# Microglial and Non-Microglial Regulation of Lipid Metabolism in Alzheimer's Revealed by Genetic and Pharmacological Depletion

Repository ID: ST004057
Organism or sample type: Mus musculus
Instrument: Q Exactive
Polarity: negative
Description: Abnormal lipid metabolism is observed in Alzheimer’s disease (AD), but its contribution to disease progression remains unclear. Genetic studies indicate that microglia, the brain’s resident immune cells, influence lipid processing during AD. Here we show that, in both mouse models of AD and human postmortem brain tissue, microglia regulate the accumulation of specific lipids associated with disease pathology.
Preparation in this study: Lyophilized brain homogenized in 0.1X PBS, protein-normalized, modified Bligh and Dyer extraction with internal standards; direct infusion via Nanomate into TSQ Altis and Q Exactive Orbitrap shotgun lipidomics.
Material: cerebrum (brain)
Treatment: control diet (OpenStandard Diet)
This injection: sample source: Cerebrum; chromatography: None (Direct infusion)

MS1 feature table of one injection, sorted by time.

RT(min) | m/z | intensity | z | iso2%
1.97 | 719.397 | 3.8e4 | - | -
1.97 | 734.939 | 3.7e4 | - | -
1.97 | 750.542 | 3.7e4 | 1 | -
1.97 | 941.802 | 3.7e4 | 1 | -
1.97 | 658.379 | 3.6e4 | - | -
1.97 | 778.557 | 3.5e4 | - | -
1.97 | 560.452 | 3.5e4 | - | -
1.97 | 958.917 | 3.5e4 | 1 | -
1.97 | 750.933 | 3.4e4 | - | -
1.97 | 865.499 | 3.3e4 | 1 | -
1.97 | 679.358 | 3.3e4 | - | -
1.97 | 690.942 | 3.1e4 | - | -
1.97 | 673.478 | 3.1e4 | 1 | -
1.97 | 857.465 | 3.1e4 | - | -
1.97 | 575.944 | 3.1e4 | - | -
1.97 | 881.515 | 3.1e4 | - | -
1.97 | 784.935 | 3.0e4 | - | -
1.97 | 567.947 | 2.9e4 | - | -
1.97 | 784.547 | 2.9e4 | 1 | -
1.97 | 806.495 | 2.9e4 | 1 | -
1.97 | 816.528 | 2.8e4 | - | -
1.97 | 722.511 | 2.7e4 | 1 | -
1.97 | 810.942 | 2.7e4 | - | -
1.97 | 643.444 | 2.6e4 | - | -
1.97 | 822.575 | 2.5e4 | 1 | -
1.97 | 573.327 | 2.5e4 | - | -
1.97 | 640.946 | 2.4e4 | - | -
1.97 | 840.527 | 2.4e4 | - | -
1.97 | 641.945 | 2.4e4 | - | -
1.97 | 910.936 | 2.4e4 | - | -
1.97 | 720.857 | 2.3e4 | - | -
1.97 | 890.929 | 2.2e4 | 1 | -
1.97 | 726.437 | 2.2e4 | - | -
1.97 | 883.923 | 2.1e4 | - | -
1.97 | 761.491 | 2.1e4 | 2 | -
1.97 | 741.940 | 2.1e4 | - | -
1.97 | 841.930 | 2.1e4 | - | -
1.97 | 723.261 | 2.0e4 | - | -
1.97 | 664.346 | 2.0e4 | 1 | -
1.97 | 577.453 | 2.0e4 | - | -
1.97 | 765.565 | 2.0e4 | - | -
1.97 | 676.440 | 1.9e4 | - | -
1.97 | 795.441 | 1.9e4 | 1 | -
1.97 | 804.952 | 1.9e4 | - | -
1.97 | 649.277 | 1.9e4 | - | -
1.97 | 744.950 | 1.8e4 | - | -
1.97 | 802.557 | 1.8e4 | 1 | -
1.97 | 718.440 | 1.8e4 | - | -
1.97 | 601.320 | 1.8e4 | - | -
1.97 | 594.961 | 1.8e4 | - | -
1.97 | 800.541 | 1.7e4 | - | -
1.97 | 681.471 | 1.7e4 | - | -
1.97 | 991.914 | 1.7e4 | - | -
1.97 | 902.931 | 1.7e4 | - | -
1.97 | 708.935 | 1.7e4 | - | -
1.97 | 727.544 | 1.7e4 | - | -
1.97 | 786.562 | 1.7e4 | - | -
1.97 | 862.606 | 1.7e4 | - | -
1.97 | 959.420 | 1.6e4 | - | -
1.97 | 588.678 | 1.6e4 | - | -
1.97 | 627.450 | 1.6e4 | - | -
1.97 | 940.925 | 1.6e4 | - | -
1.97 | 771.391 | 1.6e4 | - | -
1.97 | 603.249 | 1.6e4 | - | -
1.97 | 843.431 | 1.6e4 | - | -
1.97 | 856.927 | 1.6e4 | 1 | -
1.97 | 600.953 | 1.6e4 | - | -
1.97 | 760.439 | 1.6e4 | - | -
1.97 | 585.451 | 1.6e4 | - | -
1.97 | 742.536 | 1.5e4 | - | -
1.97 | 565.437 | 1.5e4 | - | -
1.97 | 832.604 | 1.5e4 | - | -
1.97 | 630.958 | 1.5e4 | - | -
1.97 | 796.510 | 1.5e4 | - | -
1.97 | 765.308 | 1.5e4 | - | -
1.97 | 894.941 | 1.4e4 | - | -
1.97 | 618.446 | 1.4e4 | - | -
1.97 | 758.531 | 1.4e4 | - | -
1.97 | 840.933 | 1.4e4 | - | -
1.97 | 733.942 | 1.3e4 | - | -
1.97 | 728.558 | 1.3e4 | - | -
1.97 | 702.513 | 1.3e4 | - | -
1.97 | 643.552 | 1.3e4 | - | -
1.97 | 802.513 | 1.3e4 | - | -
1.97 | 940.826 | 1.3e4 | - | -
1.97 | 774.940 | 1.3e4 | - | -
1.97 | 768.954 | 1.2e4 | - | -
1.97 | 976.420 | 1.2e4 | 2 | -
1.97 | 907.635 | 1.2e4 | - | -
1.97 | 570.617 | 1.2e4 | - | -
1.97 | 841.499 | 1.2e4 | - | -
1.97 | 638.293 | 1.2e4 | - | -
1.97 | 906.924 | 1.2e4 | - | -
1.97 | 673.392 | 1.1e4 | - | -
1.97 | 742.954 | 1.1e4 | - | -
1.97 | 862.651 | 1.1e4 | - | -
1.97 | 721.519 | 1.0e4 | - | -
1.97 | 820.561 | 1.0e4 | - | -
1.97 | 866.926 | 1.0e4 | - | -
1.97 | 688.390 | 9.9e3 | - | -
1.97 | 823.530 | 9.7e3 | - | -
1.97 | 556.315 | 9.6e3 | - | -
1.97 | 622.956 | 8.4e3 | - | -
1.98 | 832.511 | 5.0e4 | 1 | -
1.98 | 717.938 | 4.5e4 | - | -
1.98 | 816.573 | 2.7e4 | 1 | -
1.98 | 700.936 | 2.6e4 | 1 | -
1.98 | 844.559 | 2.1e4 | 1 | -
1.98 | 780.948 | 2.0e4 | - | -
1.98 | 904.615 | 1.8e4 | - | -
1.98 | 814.558 | 1.6e4 | - | -
1.98 | 887.475 | 1.5e4 | 1 | -
1.98 | 768.543 | 1.5e4 | - | -
1.98 | 700.525 | 1.4e4 | - | -
1.98 | 836.575 | 1.3e4 | - | -
1.98 | 716.520 | 1.3e4 | - | -
1.98 | 657.532 | 1.3e4 | - | -
1.98 | 842.544 | 1.2e4 | - | -
1.98 | 818.527 | 1.2e4 | - | -
1.98 | 724.483 | 1.2e4 | 2 | -
1.98 | 738.957 | 1.2e4 | - | -
1.98 | 821.854 | 1.1e4 | - | -
1.98 | 729.560 | 1.1e4 | - | -
1.98 | 575.442 | 1.1e4 | - | -
1.98 | 580.646 | 1.0e4 | - | -
1.98 | 916.925 | 1.0e4 | - | -
1.98 | 672.953 | 9.9e3 | - | -
1.98 | 736.948 | 9.0e3 | - | -
1.99 | 692.940 | 8.1e4 | - | -
1.99 | 580.961 | 3.4e4 | - | -
1.99 | 608.950 | 2.6e4 | - | -
1.99 | 722.451 | 2.3e4 | 1 | 43
1.99 | 941.919 | 2.1e4 | - | -
1.99 | 910.550 | 1.8e4 | - | -
1.99 | 990.921 | 1.6e4 | - | -
1.99 | 736.984 | 1.6e4 | - | -
1.99 | 588.301 | 1.6e4 | - | -
1.99 | 830.530 | 1.6e4 | - | -
1.99 | 561.216 | 1.5e4 | - | -
1.99 | 591.948 | 1.4e4 | - | -
1.99 | 691.525 | 1.4e4 | 1 | -
1.99 | 620.416 | 1.3e4 | - | -
1.99 | 686.855 | 1.3e4 | - | -
1.99 | 630.265 | 1.2e4 | - | -
1.99 | 809.515 | 1.2e4 | - | -
1.99 | 726.959 | 1.2e4 | - | -
1.99 | 723.494 | 1.1e4 | - | -
1.99 | 727.507 | 1.0e4 | - | -
1.99 | 593.952 | 1.0e4 | - | -
1.99 | 595.231 | 9.6e3 | - | -
1.99 | 893.931 | 7.0e3 | - | -
2.00 | 653.306 | 1.2e4 | - | -
2.06 | 613.278 | 5.7e3 | - | -
2.06 | 726.499 | 5.9e3 | - | -
2.07 | 825.929 | 5.3e4 | - | -
2.07 | 625.941 | 4.5e4 | - | -
2.07 | 720.857 | 2.5e4 | - | -
2.07 | 734.939 | 2.5e4 | - | -
2.07 | 791.937 | 2.3e4 | - | -
2.07 | 776.434 | 1.9e4 | - | -
2.07 | 737.491 | 1.6e4 | - | -
2.07 | 560.958 | 1.5e4 | - | -
2.07 | 735.475 | 1.4e4 | - | -
2.07 | 788.522 | 9.4e3 | - | -
2.07 | 769.389 | 8.9e3 | - | -
2.07 | 772.984 | 8.7e3 | - | -
2.07 | 801.432 | 8.6e3 | - | -
2.07 | 722.949 | 7.9e3 | - | -
2.07 | 582.281 | 7.7e3 | - | -
2.07 | 816.935 | 6.6e3 | - | -
2.07 | 754.955 | 6.6e3 | - | -
2.07 | 893.534 | 6.1e3 | - | -
2.07 | 562.585 | 5.9e3 | - | -
2.07 | 993.925 | 5.7e3 | - | -
2.08 | 783.930 | 1.6e4 | - | -
2.08 | 708.945 | 1.3e4 | - | -
2.08 | 730.951 | 1.0e4 | - | -
2.08 | 751.939 | 1.0e4 | - | -
2.08 | 966.917 | 7.4e3 | - | -
2.08 | 807.533 | 6.0e3 | - | -
2.08 | 720.953 | 6.0e3 | - | -
2.08 | 725.490 | 5.9e3 | - | -
2.09 | 822.943 | 7.2e3 | - | -
2.09 | 643.947 | 5.5e3 | - | -
2.10 | 701.438 | 9.0e3 | - | -
2.10 | 733.934 | 8.3e3 | - | -
2.10 | 992.417 | 7.7e3 | - | -
2.10 | 802.955 | 7.6e3 | - | -
2.10 | 581.964 | 7.4e3 | - | -
2.10 | 568.449 | 7.1e3 | - | -
2.10 | 602.251 | 6.8e3 | - | -
2.10 | 693.944 | 6.7e3 | - | -
2.10 | 598.707 | 6.0e3 | - | -
2.11 | 861.942 | 7.7e3 | - | -
2.11 | 656.940 | 7.5e3 | - | -
2.12 | 842.930 | 5.6e4 | - | -
2.12 | 643.445 | 3.7e4 | - | -
2.12 | 750.932 | 2.8e4 | - | -
2.12 | 551.953 | 2.3e4 | - | -
2.12 | 600.510 | 2.3e4 | - | -
